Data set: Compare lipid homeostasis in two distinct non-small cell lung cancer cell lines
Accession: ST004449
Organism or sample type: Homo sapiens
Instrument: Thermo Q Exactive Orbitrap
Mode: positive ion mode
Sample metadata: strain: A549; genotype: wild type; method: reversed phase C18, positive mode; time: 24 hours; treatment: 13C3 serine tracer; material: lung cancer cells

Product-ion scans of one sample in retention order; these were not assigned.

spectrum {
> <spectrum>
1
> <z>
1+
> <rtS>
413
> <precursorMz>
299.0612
'299.0605' '30'
'285.0270' '100'
'284.0286' '6'
'283.0482' '39'
'268.9965' '16'
'267.0158' '5'
'227.0390' '12'
'192.8379' '6'
'164.9194' '7'
'91.0570' '12'
'81.0291' '5'
'73.0469' '11'
}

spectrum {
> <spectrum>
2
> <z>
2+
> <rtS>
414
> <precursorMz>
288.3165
'299.1831' '3'
'288.3162' '100'
'270.3053' '19'
'258.3054' '16'
'186.5052' '2'
'174.0872' '2'
'139.8417' '3'
'121.1004' '3'
'109.1009' '3'
'107.0851' '3'
'106.0861' '9'
'105.2117' '2'
'95.0853' '6'
'93.0699' '3'
'88.0754' '5'
'83.0855' '4'
'83.0485' '3'
'81.0698' '6'
'79.0543' '3'
'75.5264' '2'
'67.0540' '4'
'61.2803' '2'
'56.2751' '2'
'56.0495' '9'
'55.0542' '2'
'53.7429' '2'
'52.0617' '2'
'51.1224' '2'
}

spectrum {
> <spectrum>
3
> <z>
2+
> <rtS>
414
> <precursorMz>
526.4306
'441.9951' '16'
'385.2713' '63'
'272.8495' '13'
'261.1373' '13'
'246.0003' '15'
'221.0763' '15'
'133.0855' '58'
'97.7926' '13'
'89.0595' '100'
'85.1009' '26'
'82.9598' '13'
'77.3360' '14'
'77.3315' '12'
'71.0854' '46'
'71.0588' '12'
'68.0205' '11'
'66.3162' '12'
'64.5759' '12'
'57.0699' '45'
'57.0337' '12'
'55.2350' '10'
}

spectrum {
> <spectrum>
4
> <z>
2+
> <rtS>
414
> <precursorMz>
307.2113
'289.3223' '100'
'271.3117' '14'
'259.3119' '19'
'149.0231' '2'
'121.1010' '2'
'95.0853' '4'
'93.0697' '3'
'83.0855' '2'
'81.0697' '5'
'79.0541' '3'
'67.0542' '4'
'56.0496' '7'
}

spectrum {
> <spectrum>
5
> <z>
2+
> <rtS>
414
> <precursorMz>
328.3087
'351.3107' '5'
'339.2406' '5'
'328.3086' '100'
'325.8080' '5'
'174.8454' '4'
'154.5443' '5'
'154.2149' '5'
'121.1906' '4'
'110.4594' '4'
'103.2886' '5'
'98.9839' '10'
'95.0159' '8'
'68.5619' '5'
'64.2482' '4'
}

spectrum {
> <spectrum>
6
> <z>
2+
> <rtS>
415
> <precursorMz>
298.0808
'300.0614' '100'
'284.0302' '18'
'282.0504' '10'
'267.9992' '3'
'91.0572' '2'
}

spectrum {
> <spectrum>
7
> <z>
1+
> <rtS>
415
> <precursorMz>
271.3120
'271.3113' '100'
'172.1155' '7'
'130.1589' '41'
'83.0853' '7'
}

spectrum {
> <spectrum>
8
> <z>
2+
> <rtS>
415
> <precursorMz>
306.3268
'288.3160' '100'
'270.3059' '16'
'258.3058' '17'
'239.1115' '3'
'171.0135' '7'
'164.9199' '12'
'121.1005' '4'
'107.0853' '2'
'95.0854' '5'
'93.0700' '2'
'81.0697' '4'
'67.0542' '3'
'58.0288' '2'
'56.0496' '8'
}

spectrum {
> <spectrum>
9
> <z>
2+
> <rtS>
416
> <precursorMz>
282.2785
'300.0615' '100'
'284.0302' '24'
'282.2786' '28'
'267.9984' '5'
'266.0207' '2'
'264.2676' '3'
'252.2677' '5'
'95.0853' '2'
'83.0853' '3'
'69.0698' '2'
'67.0540' '2'
'56.0495' '3'
}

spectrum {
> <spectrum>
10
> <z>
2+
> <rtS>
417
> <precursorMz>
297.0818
'299.0610' '100'
'283.0298' '19'
'281.0503' '11'
'266.9986' '4'
'225.0427' '3'
'91.0573' '3'
'73.0468' '2'
}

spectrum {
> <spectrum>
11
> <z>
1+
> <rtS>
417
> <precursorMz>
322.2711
'322.2715' '100'
'261.7731' '8'
'68.3446' '8'
'62.1806' '8'
'55.4898' '7'
}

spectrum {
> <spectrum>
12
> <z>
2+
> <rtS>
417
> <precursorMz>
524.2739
'538.2339' '10'
'481.2311' '100'
'463.2224' '19'
'446.6556' '9'
'120.9663' '11'
'109.0258' '7'
'105.4413' '8'
'96.3843' '9'
'77.4102' '8'
'68.1992' '8'
'65.0278' '7'
'61.6692' '7'
'54.9008' '8'
}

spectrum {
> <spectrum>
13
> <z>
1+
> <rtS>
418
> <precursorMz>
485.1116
'485.1127' '100'
'365.1040' '37'
'280.0276' '10'
'203.0525' '18'
'164.9205' '9'
'91.9976' '11'
'85.9140' '9'
}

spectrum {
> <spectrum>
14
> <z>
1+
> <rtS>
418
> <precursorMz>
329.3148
'329.3146' '100'
'144.0772' '1'
'98.9841' '4'
'94.1155' '1'
'90.0063' '1'
'66.9607' '1'
}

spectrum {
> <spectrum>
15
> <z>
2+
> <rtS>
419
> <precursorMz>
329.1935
'195.9741' '12'
'195.9529' '11'
'174.5056' '13'
'170.9603' '11'
'166.9435' '11'
'164.9204' '10'
'98.9840' '100'
'91.9916' '13'
'76.7202' '11'
}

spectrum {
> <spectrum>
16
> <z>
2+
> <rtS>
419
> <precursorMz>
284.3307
'302.0594' '12'
'286.0282' '2'
'284.3304' '100'
'281.0763' '1'
'269.9952' '1'
'253.2698' '1'
'164.9203' '4'
'135.7107' '1'
'123.6577' '1'
'85.1009' '1'
'83.0853' '1'
'77.5556' '1'
'70.2544' '1'
'66.9992' '1'
'60.0810' '4'
'57.5439' '1'
'57.0698' '1'
'51.3255' '1'
}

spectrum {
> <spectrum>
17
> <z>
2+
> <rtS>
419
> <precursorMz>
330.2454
'330.2489' '100'
'325.9695' '13'
'313.2185' '21'
'284.2397' '41'
'226.2517' '62'
'144.2276' '14'
'138.0497' '10'
'126.3021' '13'
'103.2690' '13'
'101.1026' '12'
'98.9841' '37'
'97.1012' '20'
'95.0850' '28'
'87.0261' '19'
'83.7136' '10'
'83.0852' '11'
'81.0697' '19'
'69.0699' '17'
'67.0540' '12'
'59.5578' '10'
'55.0543' '17'
}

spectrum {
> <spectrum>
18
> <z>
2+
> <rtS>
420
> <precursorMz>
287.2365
'287.2365' '100'
'269.2256' '52'
'245.2253' '10'
'245.1907' '6'
'243.2103' '22'
'231.1750' '12'
'229.1944' '13'
'227.1784' '15'
'217.1582' '12'
'213.1630' '11'
'203.1433' '6'
'199.1478' '12'
'189.1633' '7'
'185.1326' '11'
'173.1323' '10'
'171.1165' '11'
'165.1271' '11'
'163.1483' '5'
'161.1323' '17'
'159.1170' '14'
'157.1016' '10'
'149.1327' '7'
'147.1164' '10'
'135.1164' '18'
'133.1013' '9'
'125.0956' '5'
'123.1166' '18'
'121.1009' '31'
'119.0854' '11'
'109.1011' '24'
'107.0855' '18'
'95.0853' '10'
'93.0695' '9'
'81.0698' '7'
'71.0488' '6'
'69.0698' '9'
}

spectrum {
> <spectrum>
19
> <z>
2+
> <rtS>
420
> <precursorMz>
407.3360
'359.6687' '11'
'331.9485' '10'
'187.3609' '9'
'152.8066' '9'
'149.0234' '16'
'134.2013' '10'
'133.1741' '9'
'133.0856' '37'
'89.0596' '100'
'85.5447' '9'
'85.1012' '18'
'71.0854' '28'
'68.1576' '9'
'57.0699' '43'
'53.5748' '7'
}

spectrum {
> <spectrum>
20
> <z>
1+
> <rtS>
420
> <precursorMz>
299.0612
'299.0611' '46'
'294.0609' '5'
'285.0276' '100'
'283.0483' '42'
'268.9960' '15'
'267.0159' '9'
'227.0388' '5'
'226.1665' '5'
'217.0359' '5'
'158.0731' '4'
'91.9970' '9'
'91.0573' '11'
'73.0467' '11'
}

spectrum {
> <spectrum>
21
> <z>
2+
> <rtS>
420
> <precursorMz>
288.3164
'303.1623' '3'
'288.3161' '100'
'270.3044' '16'
'270.2294' '10'
'269.7891' '2'
'258.3055' '18'
'250.4203' '3'
'214.1656' '4'
'188.1505' '4'
'174.1362' '3'
'171.8498' '3'
'167.9275' '2'
'161.1321' '2'
'160.1204' '3'
'158.1037' '3'
'122.1042' '3'
'121.1013' '5'
'117.2614' '2'
'109.2097' '2'
'109.1012' '5'
'108.0886' '3'
'107.0853' '4'
'106.0861' '7'
'97.1012' '3'
'95.0856' '6'
'93.0694' '2'
'88.0755' '6'
'83.0855' '4'
'81.0697' '7'
'79.0540' '3'
'71.0683' '2'
'69.0698' '3'
'67.0540' '2'
'63.5323' '2'
'60.3326' '2'
'56.0495' '8'
}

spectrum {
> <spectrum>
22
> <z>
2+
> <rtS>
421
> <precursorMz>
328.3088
'352.5502' '10'
'328.3084' '100'
'310.8328' '8'
'126.4259' '8'
'113.2949' '8'
'98.9839' '24'
'98.6705' '7'
'95.0158' '16'
'91.9920' '10'
'85.7205' '7'
'67.3749' '8'
'51.8858' '6'
}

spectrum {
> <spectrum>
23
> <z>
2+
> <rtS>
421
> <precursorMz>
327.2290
'327.2287' '100'
'214.9053' '2'
'174.9909' '3'
'103.1716' '2'
'98.9840' '36'
'95.0156' '23'
'89.0597' '3'
'89.0303' '2'
'77.0052' '9'
'74.6457' '2'
'71.0277' '2'
'69.0698' '2'
'61.2630' '2'
'57.9563' '2'
'53.7924' '2'
}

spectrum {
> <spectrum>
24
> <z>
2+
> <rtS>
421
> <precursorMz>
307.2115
'289.3224' '100'
'271.3121' '15'
'259.3119' '19'
'164.9203' '5'
'121.1011' '2'
'95.0854' '4'
'93.0698' '3'
'81.0698' '3'
'79.0541' '2'
'67.0541' '4'
'56.0496' '7'
}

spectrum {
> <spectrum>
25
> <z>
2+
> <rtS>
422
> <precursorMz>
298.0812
'300.0615' '100'
'284.0303' '18'
'282.0503' '8'
'267.9985' '3'
'91.0572' '2'
'73.0467' '2'
}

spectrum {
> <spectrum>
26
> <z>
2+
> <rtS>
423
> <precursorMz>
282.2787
'300.0615' '100'
'284.0302' '25'
'282.2778' '11'
'267.9987' '5'
}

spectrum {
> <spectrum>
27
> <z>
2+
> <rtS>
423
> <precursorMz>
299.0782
'301.0588' '100'
'285.0274' '19'
'283.0477' '11'
'268.9952' '3'
'91.0573' '2'
}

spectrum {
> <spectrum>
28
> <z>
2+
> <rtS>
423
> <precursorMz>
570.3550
'552.3408' '5'
'474.2924' '5'
'450.6627' '5'
'380.3826' '4'
'358.8990' '5'
'203.0309' '4'
'198.1169' '4'
'184.0731' '100'
'133.9693' '4'
'133.0854' '13'
'124.9992' '9'
'104.1068' '79'
'104.0539' '4'
'103.2355' '4'
'89.0594' '24'
'86.0962' '16'
'71.0853' '7'
'60.4699' '3'
'60.3155' '3'
'57.0701' '4'
'52.0463' '3'
}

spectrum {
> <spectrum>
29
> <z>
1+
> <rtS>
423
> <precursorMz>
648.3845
'589.2976' '11'
'557.2825' '9'
'465.3176' '55'
'462.3622' '9'
'433.2884' '13'
'184.0729' '100'
'173.1150' '8'
'153.9341' '8'
'146.9810' '19'
'134.9060' '8'
'102.8842' '8'
'88.9610' '9'
'86.0960' '14'
}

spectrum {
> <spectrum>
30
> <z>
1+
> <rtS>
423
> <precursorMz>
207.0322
'207.0310' '67'
'188.9392' '50'
'123.1163' '63'
'91.0540' '99'
'88.8650' '56'
'87.9918' '58'
'64.9773' '100'
'60.0557' '84'
'55.0385' '52'
}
